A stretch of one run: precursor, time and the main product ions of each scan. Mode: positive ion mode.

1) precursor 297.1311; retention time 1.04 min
m/z 120.0811  8; 121.0285  5; 125.0588  6; 133.0663  8; 136.0769  14; 147.0800  6; 164.0907  5; 165.0545  6; 166.0873  6; 173.0892  5; 177.1205  6; 186.0887  8; 191.0685  10; 209.0492  6; 221.0258  6; 232.0917  6; 236.0679  5; 260.0335  5; 279.1188  11; 281.1317  6; 295.1109  14; 297.1305  100

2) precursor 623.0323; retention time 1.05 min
m/z 269.9374  4; 287.9466  4; 289.9441  5; 290.9291  4; 331.9540  9; 333.9471  5; 351.9613  7; 353.9541  4; 393.9714  22; 395.9659  5; 413.9760  13; 415.9722  12; 455.9859  17; 457.9833  6; 475.9942  22; 477.9885  39; 478.9882  5; 540.0057  100; 541.0067  12; 558.0162  28; 623.0313  93

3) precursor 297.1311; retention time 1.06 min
m/z 105.0671  6; 119.0486  7; 136.0402  6; 136.0779  19; 143.0823  7; 146.0686  5; 159.0636  8; 161.0923  5; 163.0807  8; 176.0233  6; 181.1212  6; 207.1050  6; 221.1246  5; 231.0742  8; 231.1092  7; 237.0928  6; 241.1086  5; 263.0962  9; 273.0621  5; 278.1959  5; 280.1198  7; 297.1323  100

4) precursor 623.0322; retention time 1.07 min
m/z 287.9476  4; 289.9427  5; 290.9297  4; 331.9544  10; 351.9586  7; 353.9563  4; 373.9645  5; 393.9707  19; 395.9645  4; 413.9776  12; 415.9724  13; 416.9560  4; 455.9872  19; 457.9817  6; 475.9940  24; 477.9882  34; 478.9854  4; 540.0056  100; 541.0081  12; 558.0171  32; 559.0217  4; 623.0312  94

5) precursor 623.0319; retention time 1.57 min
m/z 287.9458  5; 289.9423  7; 290.9272  5; 291.9377  5; 329.9592  5; 331.9530  14; 351.9582  11; 353.9551  5; 373.9633  5; 393.9697  26; 413.9769  15; 415.9719  16; 455.9868  20; 457.9827  8; 475.9929  26; 477.9884  39; 478.9848  5; 540.0051  100; 541.0076  10; 558.0158  38; 559.0167  5; 623.0308  90

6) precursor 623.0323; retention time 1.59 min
m/z 289.9460  6; 291.9394  5; 329.9590  5; 331.9544  15; 333.9483  5; 351.9603  9; 353.9589  4; 391.9759  4; 393.9699  24; 395.9677  4; 413.9770  14; 415.9725  15; 455.9864  20; 457.9832  4; 475.9934  22; 477.9888  42; 478.9886  7; 540.0060  100; 541.0084  13; 558.0172  37; 559.0159  4; 623.0312  92

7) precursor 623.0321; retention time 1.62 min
m/z 269.9364  4; 287.9482  5; 289.9432  8; 290.9282  6; 291.9386  5; 329.9595  5; 331.9540  11; 333.9507  4; 351.9609  8; 353.9560  4; 393.9718  23; 413.9761  14; 415.9731  13; 455.9879  22; 457.9831  8; 475.9930  24; 477.9893  42; 540.0059  100; 541.0079  10; 558.0160  34; 559.0202  5; 623.0316  87

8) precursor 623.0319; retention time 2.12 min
m/z 289.9425  7; 290.9276  5; 291.9395  4; 329.9603  4; 331.9544  12; 349.9653  4; 351.9600  9; 353.9547  5; 373.9636  4; 393.9700  23; 395.9682  4; 413.9753  14; 415.9725  15; 455.9878  22; 457.9843  7; 475.9939  26; 477.9884  37; 540.0048  100; 541.0082  13; 558.0165  35; 559.0234  5; 623.0302  87

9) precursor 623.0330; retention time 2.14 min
m/z 269.9370  5; 289.9438  7; 290.9276  4; 329.9630  4; 331.9529  12; 349.9619  4; 351.9608  8; 353.9548  5; 393.9706  22; 395.9681  5; 413.9763  16; 415.9711  14; 455.9877  21; 457.9828  6; 475.9946  20; 477.9887  36; 478.9925  5; 540.0063  100; 541.0097  12; 558.0169  32; 559.0199  4; 623.0318  89

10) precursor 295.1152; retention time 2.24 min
m/z 98.0976  20; 111.0834  21; 121.0861  19; 137.0941  32; 143.0102  18; 149.0944  19; 152.0802  24; 153.0982  24; 175.1163  18; 179.0339  29; 181.0848  23; 187.0683  29; 188.1194  18; 191.0732  19; 203.1105  21; 217.0358  22; 232.1451  18; 259.1133  18; 260.1642  18; 265.0549  19; 279.1151  38; 295.1123  100

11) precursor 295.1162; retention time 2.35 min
m/z 95.0549  16; 107.0744  19; 111.0790  16; 120.0801  14; 131.0846  13; 133.0999  28; 135.0840  15; 136.0702  14; 145.1033  16; 149.1013  14; 161.0956  16; 173.0930  11; 177.0892  13; 189.0938  15; 204.0990  12; 205.0841  13; 233.1208  19; 235.1093  12; 249.1066  23; 275.0808  15; 277.1107  11; 295.1145  100

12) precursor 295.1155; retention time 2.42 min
m/z 107.0476  25; 107.0868  16; 131.0829  18; 133.1016  22; 135.0798  20; 139.0746  16; 143.0790  24; 145.1025  24; 147.0800  21; 160.1206  18; 166.0871  16; 169.0504  20; 177.0965  30; 179.1062  30; 180.0972  17; 223.0958  28; 231.0505  24; 248.1671  28; 258.1800  16; 276.1628  27; 279.1253  23; 295.1171  100

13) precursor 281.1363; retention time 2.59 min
m/z 95.0557  12; 105.0699  10; 108.0433  13; 109.0628  8; 119.0835  9; 120.0822  23; 124.0862  21; 125.0894  10; 127.0762  9; 133.0633  8; 156.0095  16; 157.0990  9; 163.0752  10; 186.0375  8; 189.1254  9; 204.0419  18; 205.0411  11; 213.1135  10; 214.1152  10; 262.1815  14; 265.1049  9; 281.1346  100

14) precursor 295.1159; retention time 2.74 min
m/z 105.0344  13; 105.0716  21; 107.0853  16; 133.1041  15; 137.0985  15; 145.0998  26; 147.0794  15; 149.0985  13; 151.0775  20; 154.0765  13; 164.0719  16; 168.0639  16; 189.0912  14; 190.1229  14; 192.0914  15; 215.0728  14; 215.1068  12; 232.1372  22; 245.0872  15; 276.1625  21; 279.1236  19; 295.1151  100

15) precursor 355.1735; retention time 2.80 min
m/z 109.1025  7; 111.0571  6; 131.0845  6; 133.1012  8; 153.0587  6; 157.1023  6; 159.1192  6; 175.0806  11; 189.0894  6; 229.1219  7; 231.1398  6; 257.1127  9; 293.1703  7; 295.1499  6; 309.1664  10; 317.1388  7; 337.1552  6; 339.1842  9; 353.1170  9; 353.1527  36; 353.1934  21; 355.1731  100

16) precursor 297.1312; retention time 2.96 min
m/z 99.0429  18; 105.0689  17; 109.0635  17; 111.0837  15; 118.0709  16; 121.0990  17; 135.0825  26; 137.0583  15; 137.0932  29; 145.1030  39; 147.0800  28; 163.1102  21; 173.0934  15; 177.0966  15; 179.1089  19; 181.0855  18; 235.1366  16; 245.1111  16; 279.1197  26; 295.1118  19; 295.1549  33; 297.1305  100

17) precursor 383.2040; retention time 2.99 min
m/z 111.0787  5; 121.0678  6; 133.1001  5; 137.0608  5; 137.1003  4; 157.0968  5; 159.1158  4; 167.0361  4; 177.0883  6; 185.0951  6; 187.1088  5; 207.1048  4; 232.0982  4; 237.1182  5; 303.1494  5; 321.1407  5; 321.1682  7; 363.1765  5; 365.1542  8; 365.1976  23; 381.1874  70; 383.2041  100

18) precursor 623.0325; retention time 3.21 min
m/z 287.9494  4; 289.9436  6; 290.9281  4; 291.9398  5; 325.2003  4; 329.9575  5; 331.9545  11; 333.9514  5; 351.9598  7; 352.9429  4; 353.9568  5; 393.9692  22; 413.9775  14; 415.9720  14; 455.9872  21; 457.9834  8; 475.9945  23; 477.9898  36; 540.0057  100; 541.0076  14; 558.0171  35; 623.0323  96

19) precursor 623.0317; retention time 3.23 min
m/z 269.9361  5; 287.9483  5; 289.9429  7; 290.9298  5; 291.9383  4; 325.1986  5; 331.9532  13; 351.9593  8; 353.9555  5; 393.9705  23; 395.9657  5; 413.9764  17; 415.9707  18; 455.9876  21; 457.9833  7; 475.9939  25; 477.9885  40; 540.0060  100; 541.0089  14; 558.0173  38; 559.0193  5; 623.0320  97

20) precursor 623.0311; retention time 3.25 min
m/z 125.9912  4; 287.9478  5; 289.9422  8; 290.9250  5; 331.9536  13; 333.9487  5; 351.9598  8; 353.9550  4; 373.9627  4; 393.9709  24; 395.9671  4; 413.9775  16; 415.9743  14; 455.9875  21; 457.9843  5; 475.9944  24; 477.9895  38; 478.9882  4; 540.0065  100; 541.0093  11; 558.0156  32; 623.0325  87

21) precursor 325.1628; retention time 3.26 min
m/z 109.0633  20; 122.0649  8; 123.0798  12; 139.0759  9; 143.0846  10; 145.0987  17; 147.1200  14; 153.0572  12; 159.1173  14; 161.0983  10; 165.0876  14; 183.0983  9; 201.1242  10; 209.1183  8; 213.1293  9; 245.1553  9; 263.1619  10; 279.1574  18; 281.1698  18; 307.1576  20; 323.1471  21; 325.1615  100

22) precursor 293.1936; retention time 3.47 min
m/z 109.1013  5; 121.0994  5; 137.1322  3; 138.1283  5; 156.1366  6; 193.0774  3; 194.0797  5; 196.0352  3; 202.1260  4; 207.0905  4; 212.0943  14; 230.1074  100; 231.1078  5; 239.1048  8; 246.1028  3; 248.1168  99; 249.1187  11; 253.1249  8; 257.1169  34; 258.1183  5; 271.1344  3; 275.1227  7

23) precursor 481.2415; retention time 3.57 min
m/z 109.0650  11; 111.0813  11; 133.1024  21; 135.1150  14; 153.0547  16; 159.1162  10; 177.0910  15; 179.1122  14; 181.0961  12; 185.0983  12; 185.1272  15; 187.1099  11; 189.1289  12; 193.0863  11; 213.1280  11; 277.1487  15; 285.1458  12; 443.2053  16; 463.2362  16; 478.2183  11; 479.2226  30; 481.2391  100

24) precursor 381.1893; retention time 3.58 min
m/z 121.0977  13; 145.0996  11; 149.0979  10; 153.0935  9; 179.0758  12; 191.0659  9; 197.1347  9; 205.1239  13; 215.1433  18; 217.1187  11; 221.1181  10; 225.1615  14; 233.1550  10; 271.1714  19; 272.1738  9; 317.1777  17; 321.2404  24; 333.1725  14; 361.1657  14; 379.1730  85; 379.2381  10; 381.1852  100

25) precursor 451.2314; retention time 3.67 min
m/z 133.1004  8; 135.1138  7; 137.0942  7; 147.1172  13; 149.1312  7; 159.0869  9; 161.0962  11; 163.0717  10; 163.1122  7; 181.1219  7; 185.0991  7; 195.1068  11; 203.1051  8; 217.0815  8; 241.1322  9; 247.1627  8; 258.1629  7; 297.1831  8; 433.1789  7; 433.2176  14; 449.2101  19; 451.2263  100

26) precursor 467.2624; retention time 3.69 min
m/z 107.0858  7; 121.1032  6; 137.0955  9; 145.0993  6; 149.0939  15; 157.0996  7; 173.0960  6; 175.1111  9; 197.1316  6; 207.0978  6; 213.1291  6; 215.1436  8; 223.1320  6; 247.1304  6; 309.1731  6; 403.2164  7; 448.2274  5; 449.2132  11; 449.2499  15; 451.2177  6; 465.2397  44; 467.2580  100

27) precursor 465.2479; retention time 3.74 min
m/z 125.0974  49; 147.1152  46; 149.0909  38; 159.0901  49; 159.1153  61; 161.1309  38; 163.1133  47; 171.0811  38; 183.1136  41; 189.1613  73; 221.1150  41; 223.1399  39; 227.1351  52; 231.1420  46; 247.1349  52; 269.1497  37; 273.1430  40; 401.2177  38; 405.2271  41; 447.2212  43; 449.2145  98; 463.2284  100

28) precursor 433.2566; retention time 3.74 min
m/z 119.0849  36; 121.0970  27; 149.1000  32; 153.0906  27; 157.1013  36; 175.1094  34; 185.1292  26; 187.1094  35; 191.1036  32; 195.0933  36; 204.0529  35; 205.1239  28; 209.1270  31; 225.1261  39; 245.1514  25; 251.1326  52; 257.1564  26; 272.1708  35; 333.1732  29; 375.2127  30; 397.2307  35; 433.2546  100

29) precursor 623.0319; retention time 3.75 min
m/z 287.9459  4; 289.9434  5; 290.9265  5; 291.9373  4; 329.9552  5; 331.9525  13; 333.9488  4; 351.9589  8; 373.9615  5; 393.9684  24; 395.9631  5; 413.9756  17; 415.9727  14; 455.9872  20; 457.9839  6; 475.9921  21; 477.9887  44; 478.9866  5; 540.0057  100; 541.0076  11; 558.0172  30; 623.0315  92

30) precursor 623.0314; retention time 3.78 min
m/z 125.9899  4; 269.9347  4; 287.9468  5; 289.9407  7; 290.9288  5; 291.9378  4; 331.9528  12; 351.9577  8; 353.9539  5; 373.9607  4; 393.9694  24; 413.9748  13; 415.9717  15; 455.9863  20; 457.9816  8; 475.9930  21; 477.9886  36; 478.9861  4; 540.0048  100; 541.0071  12; 558.0146  35; 623.0321  83

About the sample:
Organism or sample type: Atta texana
Acquired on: maXis
Method: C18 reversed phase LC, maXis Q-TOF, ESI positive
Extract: dichloromethane-methanol (2:1)
Setting: fungus garden layer C
Material: fungus garden
Data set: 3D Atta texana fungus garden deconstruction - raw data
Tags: Atta texana, Fungus-growing Atta texana
